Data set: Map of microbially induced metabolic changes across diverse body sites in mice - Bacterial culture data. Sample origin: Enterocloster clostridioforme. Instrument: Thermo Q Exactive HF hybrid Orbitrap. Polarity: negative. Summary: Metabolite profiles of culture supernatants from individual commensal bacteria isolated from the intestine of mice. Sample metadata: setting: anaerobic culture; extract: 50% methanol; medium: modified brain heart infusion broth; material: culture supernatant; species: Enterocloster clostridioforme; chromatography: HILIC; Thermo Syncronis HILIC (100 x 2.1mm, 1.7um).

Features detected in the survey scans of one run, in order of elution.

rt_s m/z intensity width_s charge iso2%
235 224.936 1.4e4 68 - -
235 360.158 9.4e3 7 - -
235 256.093 6.6e4 8 1 -
235 156.066 2.7e4 9 - -
235 214.934 1.8e4 15 - -
235 179.879 1.4e4 11 - -
236 155.906 5.2e4 17 - -
236 183.847 4.9e4 9 - -
236 245.817 3.4e4 9 - -
236 313.868 3.4e4 6 - -
236 293.178 3.2e4 4 - -
236 186.903 3.0e4 11 - -
236 182.873 3.0e4 12 - -
236 196.097 2.8e4 7 - -
236 200.880 2.5e4 6 - -
236 121.913 2.3e4 8 - -
236 142.913 1.9e4 8 - -
236 183.885 1.8e4 5 - -
236 246.064 1.6e4 8 - -
236 343.081 1.5e4 6 - -
236 97.968 1.4e4 9 - -
236 197.886 1.1e4 4 - -
237 229.860 7.2e4 4 - -
237 262.833 4.9e4 4 - -
237 285.839 4.1e4 4 - -
237 203.905 3.4e4 5 - -
237 274.857 3.4e4 4 - -
237 268.821 3.2e4 4 - -
237 185.844 2.8e4 9 - -
237 239.827 2.5e4 7 - -
237 208.851 2.5e4 3 - -
237 201.876 2.1e4 6 - -
237 259.900 1.4e4 5 - -
237 201.926 1.3e4 6 - -
237 271.901 1.2e4 5 - -
237 218.854 1.2e4 7 - -
237 202.898 1.2e4 5 - -
237 265.828 1.1e4 4 - -
237 123.911 1.1e4 9 - -
237 325.103 1.1e4 7 - -
237 216.882 1.1e4 4 - -
237 169.989 1.0e4 6 - -
237 244.908 9.4e3 4 - -
237 251.851 1.8e4 9 - -
237 301.833 1.2e4 7 - -
237 245.815 1.0e4 12 - -
238 187.072 8.1e4 10 1 -
238 222.810 7.7e4 8 - -
238 276.053 4.1e4 5 - -
239 113.035 7.0e4 9 - -
239 184.072 6.2e4 7 1 8
239 249.807 4.8e4 6 - -
239 216.087 3.6e4 6 - -
239 114.934 3.5e4 113 - -
239 201.087 1.9e4 13 - -
239 226.829 1.9e4 22 - -
239 93.009 1.6e4 7 - -
239 157.930 1.4e4 39 - -
239 264.086 1.1e4 6 - -
239 128.071 9.9e3 6 - -
239 172.985 9.6e3 49 - -
240 265.147 8.0e4 4 1 -
240 157.872 4.8e4 13 - -
240 267.856 3.3e4 13 - -
240 157.870 3.3e4 16 - -
240 143.046 3.3e4 7 - -
240 201.037 3.1e4 32 - -
240 146.982 2.5e4 48 - -
240 238.032 2.0e4 8 - -
240 453.270 1.2e4 9 - -
240 256.936 1.1e4 56 - -
240 292.081 2.8e4 6 1 -
240 247.108 2.0e4 7 - -
241 144.959 1.8e4 48 - -
242 318.736 4.5e4 13 - -
242 134.865 2.7e4 7 - -
242 184.061 2.3e4 9 - -
242 257.818 2.3e4 8 - -
242 248.059 1.9e4 6 - -
242 213.888 1.8e4 7 - -
242 334.103 1.6e4 7 - -
242 145.061 1.4e4 6 - -
242 226.799 1.3e4 4 - -
242 169.833 1.3e4 7 - -
242 245.946 1.0e4 10 - -
243 132.867 7.2e4 7 - -
243 224.802 7.0e4 7 - -
243 229.951 5.4e4 12 1 -
243 118.924 4.6e4 27 - -
243 134.864 4.5e4 7 - -
243 244.967 3.4e4 9 1 -
243 244.849 3.3e4 5 - -
243 246.846 2.8e4 5 - -
243 255.821 2.3e4 8 - -
243 226.801 2.0e4 7 - -
243 118.926 2.0e4 71 - -
243 145.931 1.9e4 10 - -
243 352.150 1.7e4 12 - -
243 310.095 1.7e4 8 - -
243 97.931 1.7e4 14 - -
243 320.124 1.6e4 9 - -
243 136.862 1.5e4 7 - -
243 102.056 1.5e4 5 - -
243 173.962 1.4e4 10 - -
243 287.745 1.3e4 15 - -
243 167.836 1.3e4 7 - -
243 101.924 1.1e4 11 - -
243 283.092 1.0e4 8 - -
243 101.024 8.5e4 37 - -
243 183.040 3.9e4 6 - -
243 257.113 3.6e4 6 - -
243 107.025 3.1e4 10 - -
243 131.034 1.8e4 39 - -
243 292.093 1.7e4 4 - -
243 285.063 1.5e4 8 - -
243 339.118 1.3e4 8 - -
243 380.712 1.2e4 13 - -
243 110.933 1.2e4 97 - -
243 315.975 1.1e4 7 - -
243 289.742 1.1e4 15 - -
243 175.957 1.0e4 9 - -
243 139.051 1.0e4 7 - -
243 284.037 9.9e3 5 - -
243 364.150 9.1e3 7 - -
244 219.076 2.8e4 7 - -
244 275.064 1.5e4 6 - -
245 229.118 1.9e4 9 - -
245 314.134 1.3e4 8 - -
245 314.171 1.2e4 6 - -
246 222.810 7.8e4 7 - -
246 266.826 3.5e4 3 - -
246 89.008 2.3e4 17 - -
246 121.051 2.1e4 4 - -
246 218.818 1.3e4 4 - -
246 215.066 1.2e4 10 - -
246 157.050 1.1e4 9 - -
246 121.971 1.0e4 4 - -
247 249.807 6.0e4 12 - -
248 212.038 7.6e4 6 1 -
248 87.008 2.5e4 63 - -
248 182.990 2.1e4 4 - -
248 309.173 1.4e4 7 - -
248 439.218 1.3e4 12 - -
248 309.069 1.2e4 8 - -
248 208.850 1.2e4 4 - -
248 212.055 1.1e4 9 - -
248 439.254 9.9e3 10 - -
249 71.014 6.3e4 12 - -
249 198.022 2.9e4 6 - -
249 168.066 2.3e4 9 - -
249 188.056 1.4e4 10 - -
249 326.098 9.2e3 7 - -
249 222.076 7.0e4 5 1 -
249 242.854 3.0e4 12 - -
249 390.178 1.4e4 11 - -
249 293.048 1.4e4 7 - -
249 127.003 1.0e4 8 - -
249 311.783 9.8e3 7 - -
250 197.092 4.2e4 5 - -
250 293.178 3.4e4 6 - -
250 258.923 1.4e4 18 - -
251 225.061 5.7e4 27 - -
251 213.087 3.8e4 6 - -
251 299.113 3.7e4 6 1 -
251 155.906 2.9e4 14 - -
251 121.913 1.8e4 14 - -
251 345.119 1.5e4 7 - -
251 215.103 1.4e4 12 - -
251 221.902 1.1e4 56 - -
251 242.825 9.9e3 5 - -
251 215.032 7.3e4 25 - -
251 158.900 7.1e4 9 - -
252 269.086 6.0e4 24 - -
252 265.147 5.6e4 6 1 -
252 314.113 4.7e4 6 - -
252 328.186 4.5e4 6 1 -
252 239.827 3.1e4 12 - -
252 412.171 2.8e4 8 1 -
252 186.903 2.7e4 14 - -
252 217.029 2.1e4 27 - -
252 265.831 2.0e4 6 - -
252 284.980 1.6e4 9 - -
252 245.815 1.3e4 11 - -
252 273.108 1.3e4 9 - -
252 292.054 1.1e4 8 - -
252 169.989 1.1e4 10 - -
252 270.072 1.0e4 9 - -
252 296.087 9.6e3 6 - -
253 191.049 8.8e4 6 1 -
253 253.043 5.3e4 7 - -
253 141.066 3.9e4 6 - -
253 113.024 3.4e4 27 - -
253 365.118 1.7e4 7 - -
253 265.828 1.4e4 9 - -
253 279.058 1.4e4 8 - -
253 207.038 1.3e4 9 - -
253 266.020 1.1e4 6 - -
253 198.076 1.1e4 7 - -
253 413.185 1.0e4 9 - -
253 243.014 1.0e4 8 - -
